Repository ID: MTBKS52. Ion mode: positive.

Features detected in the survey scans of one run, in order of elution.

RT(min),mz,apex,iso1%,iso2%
7.60,1097.566,6.6e1,86,-
7.60,267.075,6.0e1,-,-
7.60,133.105,5.6e1,-,-
7.60,713.411,5.1e1,-,-
7.60,1044.662,4.2e1,-,-
7.60,1100.568,4.2e1,61,54
7.60,179.150,3.3e1,-,-
7.60,481.325,3.0e1,-,-
7.60,608.469,2.5e1,-,-
7.60,253.082,1.9e1,-,-
7.60,107.088,1.9e1,-,-
7.61,625.479,5.3e1,-,-
7.61,171.108,4.1e1,-,-
7.61,308.098,3.1e1,-,-
7.61,589.448,2.8e1,-,-
7.61,125.101,2.7e1,-,-
7.61,1109.567,1.6e1,-,-
7.62,376.314,7.5e1,-,-
7.62,369.209,7.4e1,-,-
7.62,135.121,6.3e1,-,-
7.62,362.297,5.9e1,-,-
7.62,167.147,4.4e1,-,-
7.62,426.186,4.3e1,-,-
7.62,349.287,2.4e1,-,-
7.62,725.406,1.9e1,-,-
7.63,165.134,3.2e1,-,-
7.63,117.074,1.7e1,-,-
7.64,601.323,5.2e1,-,-
7.64,569.371,3.0e1,-,-
7.65,600.320,5.2e1,-,-
7.67,137.134,4.1e1,-,-
7.67,186.965,3.0e1,-,-
7.70,121.105,3.0e1,-,-
7.70,105.072,2.9e1,-,-
7.70,270.099,2.6e1,-,-
7.70,310.101,2.6e1,-,-
7.70,1705.219,2.1e1,-,-
7.70,162.140,6.9e1,-,-
7.70,119.087,5.7e1,-,-
7.70,273.086,4.4e1,-,-
